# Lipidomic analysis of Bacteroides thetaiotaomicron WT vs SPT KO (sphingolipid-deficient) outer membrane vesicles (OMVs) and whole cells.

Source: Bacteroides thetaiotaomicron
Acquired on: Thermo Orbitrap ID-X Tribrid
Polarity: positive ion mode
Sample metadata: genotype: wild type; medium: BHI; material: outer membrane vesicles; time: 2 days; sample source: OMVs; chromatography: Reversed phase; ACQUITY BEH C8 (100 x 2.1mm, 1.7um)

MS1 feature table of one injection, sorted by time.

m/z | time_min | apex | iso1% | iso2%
804.365 | 7.73 | 8.7e4 | 43 | -
352.239 | 7.73 | 7.4e4 | - | -
655.434 | 7.73 | 6.0e4 | - | -
825.220 | 7.73 | 5.5e4 | - | -
607.491 | 7.73 | 1.1e5 | 37 | -
818.380 | 7.73 | 6.3e4 | - | -
765.468 | 7.73 | 5.2e4 | 87 | -
271.227 | 7.74 | 3.3e5 | 20 | -
758.018 | 7.74 | 1.6e5 | 80 | -
576.496 | 7.74 | 1.5e5 | 43 | -
743.486 | 7.74 | 1.1e5 | 73 | -
776.992 | 7.74 | 8.6e4 | 84 | -
1477.080 | 7.74 | 5.5e4 | 61 | -
846.353 | 7.74 | 5.4e4 | - | -
754.477 | 7.75 | 8.1e4 | 86 | -
554.514 | 7.75 | 5.9e4 | 43 | -
779.999 | 7.75 | 5.0e4 | 121 | -
523.376 | 7.75 | 2.8e5 | 37 | -
552.536 | 7.75 | 2.4e5 | 42 | -
285.242 | 7.75 | 2.2e5 | - | -
980.470 | 7.75 | 2.2e5 | 56 | 17
994.486 | 7.75 | 1.6e5 | 45 | -
831.539 | 7.75 | 1.6e5 | 76 | -
485.420 | 7.75 | 1.6e5 | 25 | -
257.211 | 7.75 | 1.5e5 | 19 | -
854.023 | 7.75 | 8.0e4 | 58 | -
592.528 | 7.75 | 8.0e4 | 39 | -
884.507 | 7.75 | 6.3e4 | - | -
856.529 | 7.76 | 3.5e5 | 52 | 10
925.711 | 7.76 | 3.4e5 | - | -
932.515 | 7.76 | 1.2e5 | 59 | -
842.529 | 7.76 | 1.1e5 | 109 | -
986.487 | 7.76 | 1.0e5 | 48 | -
927.717 | 7.76 | 7.6e4 | - | -
1000.502 | 7.76 | 7.0e4 | 53 | -
935.489 | 7.76 | 6.8e4 | 51 | -
851.014 | 7.76 | 6.3e4 | - | -
800.529 | 7.76 | 4.0e5 | 47 | 13
783.502 | 7.76 | 3.6e5 | 38 | 14
649.476 | 7.76 | 3.3e5 | 38 | 9
924.516 | 7.76 | 5.2e4 | - | -
644.521 | 7.77 | 1.7e5 | 34 | -
805.484 | 7.77 | 1.2e5 | 53 | -
821.449 | 7.77 | 1.2e5 | 54 | -
243.196 | 7.77 | 9.5e4 | - | -
610.487 | 7.77 | 6.3e4 | - | -
299.258 | 7.78 | 2.2e5 | 15 | -
926.714 | 7.78 | 2.0e5 | - | -
631.491 | 7.78 | 5.4e4 | - | -
583.470 | 7.78 | 2.2e5 | 43 | -
723.565 | 7.78 | 1.2e5 | 50 | -
450.349 | 7.79 | 6.8e4 | - | -
1106.951 | 7.79 | 5.7e4 | 94 | -
662.501 | 7.80 | 1.4e5 | 50 | -
390.371 | 7.80 | 1.4e5 | 26 | -
468.867 | 7.80 | 1.3e5 | - | -
614.536 | 7.82 | 9.0e4 | 48 | -
665.442 | 7.82 | 2.2e5 | 36 | -
609.484 | 7.82 | 1.6e5 | - | -
691.539 | 7.82 | 1.5e5 | - | -
733.429 | 7.82 | 9.9e4 | - | -
671.459 | 7.82 | 7.7e4 | 42 | -
795.400 | 7.82 | 5.4e4 | - | -
698.499 | 7.83 | 4.0e5 | 50 | 12
708.481 | 7.83 | 2.0e5 | - | -
681.473 | 7.83 | 6.1e4 | - | -
392.881 | 7.83 | 5.9e4 | - | -
597.484 | 7.84 | 1.2e5 | 35 | -
586.504 | 7.84 | 7.7e4 | - | -
413.378 | 7.84 | 6.2e4 | - | -
488.900 | 7.84 | 5.3e4 | - | -
591.460 | 7.84 | 3.0e5 | 38 | -
677.523 | 7.84 | 1.4e5 | 47 | -
694.454 | 7.84 | 9.7e4 | 32 | -
692.542 | 7.84 | 5.5e4 | - | -
580.470 | 7.85 | 3.6e5 | 32 | -
626.467 | 7.85 | 1.7e5 | 32 | -
640.483 | 7.85 | 9.0e4 | 58 | -
420.912 | 7.85 | 6.3e4 | - | -
632.484 | 7.85 | 5.8e4 | - | -
600.568 | 7.86 | 1.8e5 | 31 | -
996.821 | 7.86 | 8.5e4 | 73 | -
442.868 | 7.88 | 6.2e4 | - | -
595.481 | 7.89 | 6.8e4 | - | -
450.873 | 7.89 | 6.5e4 | - | -
449.375 | 7.90 | 7.1e4 | - | -
495.489 | 7.91 | 1.4e5 | 34 | -
574.504 | 7.91 | 5.3e4 | - | -
751.981 | 7.92 | 1.2e5 | - | -
957.419 | 7.92 | 8.5e4 | 55 | -
951.402 | 7.92 | 7.9e4 | 59 | -
903.449 | 7.92 | 6.5e4 | - | -
870.450 | 7.92 | 6.2e4 | - | -
699.014 | 7.92 | 3.7e5 | - | -
622.538 | 7.92 | 3.5e5 | 43 | -
579.460 | 7.92 | 3.4e5 | 28 | -
799.489 | 7.92 | 2.2e5 | 50 | 11
853.461 | 7.92 | 1.9e5 | 56 | -
541.429 | 7.92 | 1.8e5 | 37 | -
802.463 | 7.92 | 1.3e5 | 51 | -
401.223 | 7.92 | 1.3e5 | 49 | -
929.447 | 7.92 | 1.2e5 | - | -
791.490 | 7.92 | 1.2e5 | - | -
635.362 | 7.92 | 9.9e4 | 42 | -
889.432 | 7.92 | 9.8e4 | 49 | -
600.556 | 7.92 | 9.0e4 | 49 | -
465.392 | 7.92 | 8.9e4 | 39 | -
576.466 | 7.92 | 7.6e4 | - | -
785.975 | 7.92 | 7.4e4 | - | -
765.497 | 7.92 | 7.2e4 | - | -
1074.925 | 7.92 | 6.0e4 | - | -
806.970 | 7.92 | 5.6e4 | - | -
539.467 | 7.92 | 5.5e4 | - | -
440.203 | 7.92 | 5.2e4 | - | -
847.444 | 7.93 | 3.2e5 | 42 | -
720.494 | 7.93 | 2.9e5 | 42 | -
777.507 | 7.93 | 2.8e5 | - | -
861.459 | 7.93 | 2.0e5 | 42 | -
679.504 | 7.93 | 1.5e5 | 36 | -
1358.071 | 7.93 | 1.4e5 | 76 | -
780.482 | 7.93 | 1.2e5 | - | -
493.425 | 7.93 | 1.1e5 | - | -
915.431 | 7.93 | 1.0e5 | 48 | -
1070.750 | 7.93 | 9.3e4 | 136 | -
867.476 | 7.93 | 8.5e4 | 67 | -
388.223 | 7.93 | 7.5e4 | - | -
965.418 | 7.93 | 7.2e4 | - | -
378.220 | 7.93 | 6.3e4 | - | -
921.448 | 7.93 | 6.1e4 | - | -
864.434 | 7.93 | 6.0e4 | - | -
1048.769 | 7.93 | 5.7e4 | 159 | -
1067.743 | 7.93 | 5.7e4 | 143 | -
724.004 | 7.93 | 5.4e4 | - | -
754.488 | 7.94 | 9.4e4 | 85 | -
460.210 | 7.94 | 6.6e4 | - | -
752.483 | 7.94 | 5.4e4 | - | -
792.983 | 7.94 | 5.1e4 | - | -
562.444 | 7.94 | 2.9e5 | 32 | -
662.476 | 7.94 | 2.1e5 | 34 | -
576.496 | 7.94 | 1.4e5 | - | -
545.418 | 7.94 | 1.0e5 | 35 | -
562.481 | 7.94 | 1.0e5 | 32 | -
791.007 | 7.94 | 6.7e4 | 75 | -
653.319 | 7.94 | 5.5e4 | - | -
870.545 | 7.95 | 9.0e4 | 41 | -
772.034 | 7.95 | 9.0e4 | 93 | -
578.409 | 7.95 | 7.3e4 | - | -
848.563 | 7.95 | 3.8e5 | 54 | 13
864.528 | 7.95 | 2.9e5 | 56 | -
590.512 | 7.95 | 1.7e5 | 36 | -
503.350 | 7.95 | 1.5e5 | 33 | -
932.515 | 7.95 | 1.3e5 | 47 | -
994.486 | 7.95 | 8.4e4 | - | -
568.530 | 7.95 | 7.1e4 | - | -
621.507 | 7.96 | 1.4e5 | 38 | -
882.615 | 7.96 | 7.0e4 | 68 | -
566.552 | 7.96 | 5.7e4 | - | -
577.500 | 7.96 | 5.5e4 | - | -
773.037 | 7.96 | 5.2e4 | - | -
1031.847 | 7.97 | 1.0e5 | 56 | -
783.024 | 7.97 | 6.3e4 | - | -
683.981 | 7.97 | 4.1e5 | 78 | -
756.410 | 7.97 | 3.1e5 | 38 | -
770.426 | 7.97 | 1.2e5 | 35 | -
1045.229 | 7.97 | 9.5e4 | 64 | -
1030.697 | 7.97 | 7.8e4 | - | -
739.957 | 7.97 | 7.6e4 | 59 | -
1321.926 | 7.97 | 7.4e4 | 123 | -
832.397 | 7.97 | 7.2e4 | 44 | -
669.450 | 7.97 | 6.5e4 | 127 | -
757.501 | 7.97 | 5.8e4 | - | -
1372.972 | 7.97 | 5.8e4 | - | -
688.423 | 7.98 | 3.5e5 | 41 | -
1329.007 | 7.98 | 3.4e5 | 83 | 40
734.428 | 7.98 | 2.8e5 | 40 | -
694.972 | 7.98 | 2.6e5 | 79 | -
694.440 | 7.98 | 2.6e5 | 46 | -
720.996 | 7.98 | 2.5e5 | - | -
1299.944 | 7.98 | 2.0e5 | 67 | 38
1062.925 | 7.98 | 2.0e5 | 68 | 25
705.963 | 7.98 | 2.0e5 | 102 | -
1358.071 | 7.98 | 1.9e5 | 83 | 32
717.988 | 7.98 | 1.9e5 | - | -
528.462 | 7.98 | 1.5e5 | 40 | -
778.511 | 7.98 | 1.3e5 | - | -
1350.989 | 7.98 | 1.2e5 | 92 | -
712.958 | 7.98 | 1.2e5 | 69 | -
1394.953 | 7.98 | 1.1e5 | 45 | -
1380.051 | 7.98 | 1.0e5 | - | -
1056.220 | 7.98 | 1.0e5 | 103 | -
824.398 | 7.98 | 9.1e4 | 47 | -
719.492 | 7.98 | 8.6e4 | - | -
1059.761 | 7.98 | 8.4e4 | 106 | -
1049.271 | 7.98 | 8.1e4 | - | -
725.509 | 7.98 | 5.9e4 | - | -
806.467 | 7.98 | 5.6e4 | - | -
758.487 | 7.98 | 5.5e4 | 102 | -
554.515 | 7.98 | 5.2e4 | - | -
751.480 | 7.99 | 1.9e5 | - | -
1120.020 | 7.99 | 1.6e5 | 60 | -
748.445 | 7.99 | 1.5e5 | 36 | -
1088.941 | 7.99 | 1.4e5 | 59 | 25
723.949 | 7.99 | 1.3e5 | 73 | -
1023.247 | 7.99 | 1.0e5 | 88 | -
408.231 | 7.99 | 9.9e4 | - | -
1037.778 | 7.99 | 8.7e4 | 110 | -
754.488 | 7.99 | 8.3e4 | - | -
702.955 | 7.99 | 7.9e4 | 92 | -
1034.238 | 7.99 | 7.7e4 | 160 | -
1053.211 | 7.99 | 7.3e4 | - | -
770.943 | 7.99 | 6.9e4 | - | -
1419.002 | 7.99 | 6.6e4 | - | -
1407.480 | 7.99 | 5.9e4 | - | -
614.583 | 7.99 | 2.4e5 | - | -
818.381 | 7.99 | 1.2e5 | 43 | -
1045.730 | 7.99 | 1.1e5 | - | -
359.247 | 7.99 | 9.2e4 | - | -
838.414 | 7.99 | 6.3e4 | - | -
637.008 | 7.99 | 5.6e4 | - | -
626.536 | 7.99 | 5.6e4 | - | -
792.382 | 8.00 | 5.1e4 | - | -
633.507 | 8.01 | 1.4e5 | 41 | -
934.771 | 8.01 | 5.2e4 | - | -
522.597 | 8.02 | 1.5e5 | 43 | -
583.388 | 8.02 | 1.4e5 | 30 | -
953.742 | 8.02 | 8.9e4 | 53 | -
1014.891 | 8.02 | 7.1e4 | 80 | -
597.404 | 8.02 | 6.6e4 | - | -
651.376 | 8.02 | 6.3e4 | - | -
1035.821 | 8.02 | 6.0e4 | - | -
608.581 | 8.02 | 5.1e4 | - | -
557.489 | 8.03 | 7.5e4 | 45 | -
665.392 | 8.03 | 5.7e4 | - | -
797.518 | 8.03 | 2.2e5 | 36 | 12
685.474 | 8.03 | 1.8e5 | 41 | -
835.465 | 8.03 | 8.1e4 | 54 | -
815.432 | 8.03 | 8.0e4 | 70 | -
819.500 | 8.03 | 7.5e4 | 68 | -
761.461 | 8.03 | 7.5e4 | 35 | -
814.545 | 8.04 | 2.9e5 | 45 | 16
537.488 | 8.04 | 2.7e5 | 42 | -
299.258 | 8.04 | 2.7e5 | 24 | -
747.445 | 8.04 | 2.1e5 | - | -
257.211 | 8.04 | 1.5e5 | 21 | -
809.415 | 8.04 | 1.1e5 | 49 | -
829.448 | 8.04 | 6.2e4 | - | -
753.462 | 8.04 | 5.9e4 | 54 | -
623.500 | 8.05 | 2.8e5 | 50 | -
823.431 | 8.05 | 9.3e4 | 48 | -
1137.045 | 8.05 | 2.0e5 | - | -
595.489 | 8.06 | 1.4e5 | - | -
722.486 | 8.06 | 7.7e4 | - | -
578.485 | 8.06 | 6.9e4 | - | -
313.274 | 8.07 | 1.3e5 | - | -
243.196 | 8.07 | 6.3e4 | - | -
605.475 | 8.08 | 5.5e4 | - | -
484.856 | 8.08 | 5.4e4 | - | -
504.838 | 8.09 | 6.0e4 | - | -
620.465 | 8.09 | 5.0e4 | - | -
722.498 | 8.09 | 9.1e4 | - | -
443.281 | 8.09 | 5.6e4 | - | -
611.500 | 8.11 | 3.9e5 | 42 | 10
708.470 | 8.11 | 1.4e5 | 49 | -
646.500 | 8.11 | 8.5e4 | 46 | -
584.489 | 8.11 | 7.3e4 | 45 | -
784.456 | 8.11 | 6.4e4 | - | -
633.482 | 8.11 | 6.3e4 | 41 | -
790.473 | 8.11 | 5.1e4 | - | -
594.486 | 8.11 | 3.6e5 | - | -
614.583 | 8.11 | 2.7e5 | 40 | -
640.483 | 8.11 | 2.7e5 | 34 | -
654.498 | 8.11 | 1.5e5 | 41 | -
1010.836 | 8.11 | 9.4e4 | 48 | -
587.515 | 8.11 | 8.7e4 | - | -
776.458 | 8.11 | 8.6e4 | - | -
770.441 | 8.11 | 6.8e4 | - | -
812.429 | 8.11 | 6.3e4 | - | -
722.485 | 8.11 | 5.7e4 | - | -
611.536 | 8.11 | 5.2e4 | - | -
609.593 | 8.12 | 8.9e4 | 36 | -
1112.052 | 8.12 | 6.4e4 | - | -
644.016 | 8.12 | 5.8e4 | 93 | -
726.528 | 8.12 | 5.8e4 | - | -
691.539 | 8.13 | 8.9e4 | 46 | -
507.441 | 8.15 | 3.3e5 | - | -
607.577 | 8.15 | 1.8e5 | 39 | -
554.514 | 8.15 | 7.3e4 | - | -
776.233 | 8.16 | 1.9e5 | 61 | 46
559.433 | 8.16 | 5.8e4 | - | -
449.342 | 8.17 | 1.4e5 | 29 | -
1102.956 | 8.17 | 3.5e5 | 70 | -
563.407 | 8.17 | 1.2e5 | 31 | -
415.239 | 8.17 | 9.9e4 | 37 | -
737.964 | 8.17 | 8.3e4 | 98 | -
971.435 | 8.17 | 6.9e4 | - | -
1045.862 | 8.17 | 5.6e4 | 70 | -
753.972 | 8.17 | 5.2e4 | 61 | -
697.996 | 8.18 | 1.7e5 | 102 | -
708.988 | 8.18 | 1.4e5 | 96 | -
311.258 | 8.18 | 1.4e5 | - | -
508.444 | 8.18 | 1.3e5 | - | -
816.479 | 8.18 | 1.2e5 | 42 | -
794.497 | 8.18 | 1.1e5 | 53 | -
805.506 | 8.18 | 9.9e4 | - | -
590.512 | 8.18 | 9.4e4 | - | -
903.447 | 8.18 | 9.1e4 | - | -
1091.774 | 8.18 | 8.1e4 | 124 | -
1088.767 | 8.18 | 7.1e4 | 123 | -
1087.009 | 8.18 | 7.0e4 | 53 | -
799.990 | 8.18 | 6.1e4 | - | -
1066.754 | 8.18 | 5.9e4 | - | -
1379.019 | 8.18 | 5.5e4 | - | -
930.450 | 8.18 | 5.5e4 | - | -
917.463 | 8.18 | 5.1e4 | - | -
1044.270 | 8.18 | 5.1e4 | - | -
734.510 | 8.19 | 3.6e5 | 67 | -
813.504 | 8.19 | 2.8e5 | 30 | -
791.523 | 8.19 | 2.8e5 | 45 | 15
593.475 | 8.19 | 2.4e5 | - | -
732.003 | 8.19 | 2.2e5 | - | -
1386.101 | 8.19 | 2.1e5 | 93 | 36
765.495 | 8.19 | 1.9e5 | 61 | -
1357.038 | 8.19 | 1.4e5 | 84 | 35
408.231 | 8.19 | 1.3e5 | 39 | -
1018.001 | 8.19 | 1.3e5 | 61 | -
881.492 | 8.19 | 1.0e5 | 38 | -
943.463 | 8.19 | 9.8e4 | 40 | -
965.418 | 8.19 | 7.7e4 | 135 | -
525.451 | 8.19 | 7.7e4 | - | -
1071.877 | 8.19 | 7.7e4 | 89 | -
1069.792 | 8.19 | 7.5e4 | 127 | -
588.519 | 8.19 | 7.2e4 | - | -
1058.801 | 8.19 | 6.9e4 | 109 | -
282.280 | 8.19 | 6.4e4 | - | -
949.794 | 8.19 | 6.3e4 | - | -
979.434 | 8.19 | 5.9e4 | - | -
1080.783 | 8.19 | 5.9e4 | - | -
1055.261 | 8.19 | 5.6e4 | 112 | -
786.490 | 8.19 | 5.4e4 | 66 | -
1446.029 | 8.19 | 5.4e4 | - | -
913.586 | 8.19 | 5.4e4 | - | -
861.459 | 8.19 | 3.0e5 | 44 | -
552.535 | 8.19 | 2.4e5 | 48 | -
867.476 | 8.19 | 2.1e5 | 38 | -
875.475 | 8.19 | 1.9e5 | 51 | -
681.578 | 8.19 | 1.4e5 | 33 | -
366.254 | 8.19 | 1.1e5 | - | -
768.504 | 8.19 | 8.4e4 | 84 | -
395.231 | 8.19 | 6.6e4 | - | -
772.503 | 8.19 | 6.0e4 | 113 | -
884.467 | 8.19 | 5.8e4 | - | -
878.450 | 8.19 | 5.3e4 | - | -
935.464 | 8.19 | 5.2e4 | - | -
676.491 | 8.20 | 2.4e5 | 40 | -
929.447 | 8.20 | 9.0e4 | - | -
385.228 | 8.20 | 6.2e4 | - | -
449.375 | 8.20 | 6.2e4 | - | -
576.460 | 8.21 | 4.1e5 | 36 | -
1059.878 | 8.21 | 2.3e5 | 82 | 34
896.631 | 8.21 | 1.7e5 | 60 | 18
592.425 | 8.21 | 1.4e5 | 40 | -
625.515 | 8.21 | 1.6e5 | 41 | -
660.413 | 8.21 | 7.9e4 | - | -
727.475 | 8.21 | 5.2e4 | - | -
719.978 | 8.22 | 9.1e4 | 81 | -
647.497 | 8.22 | 6.0e4 | - | -
712.441 | 8.22 | 5.2e4 | 96 | -
1090.956 | 8.23 | 4.1e5 | 69 | 29
762.460 | 8.23 | 2.0e5 | 39 | -
1327.975 | 8.23 | 2.0e5 | 84 | 42
832.396 | 8.23 | 1.8e5 | 49 | -
784.441 | 8.23 | 1.6e5 | 37 | -
838.413 | 8.23 | 1.6e5 | 44 | -
723.433 | 8.23 | 9.3e4 | 73 | -
874.384 | 8.23 | 9.2e4 | 46 | -
787.416 | 8.23 | 8.3e4 | 44 | -
852.429 | 8.23 | 7.7e4 | - | -
776.443 | 8.23 | 6.8e4 | 50 | -
888.400 | 8.23 | 5.8e4 | - | -
936.355 | 8.23 | 5.6e4 | - | -
1349.957 | 8.23 | 5.3e4 | - | -
760.397 | 8.23 | 5.2e4 | - | -
950.371 | 8.23 | 5.1e4 | - | -
708.455 | 8.24 | 3.6e5 | 36 | 9
677.508 | 8.24 | 1.6e5 | 59 | -
683.465 | 8.24 | 1.5e5 | 85 | -
1033.862 | 8.24 | 1.4e5 | 62 | 23
571.505 | 8.24 | 9.6e4 | 35 | -
806.397 | 8.24 | 9.1e4 | 44 | -
705.447 | 8.24 | 8.0e4 | - | -
914.400 | 8.24 | 7.2e4 | - | -
900.384 | 8.24 | 7.0e4 | 48 | -
370.696 | 8.24 | 6.8e4 | 69 | -
765.434 | 8.24 | 6.8e4 | 32 | -
608.581 | 8.24 | 6.4e4 | - | -
694.456 | 8.24 | 5.7e4 | 91 | -
603.509 | 8.24 | 5.4e4 | - | -
761.460 | 8.24 | 5.3e4 | - | -
672.552 | 8.24 | 1.4e5 | 43 | -
693.473 | 8.24 | 1.2e5 | 47 | -
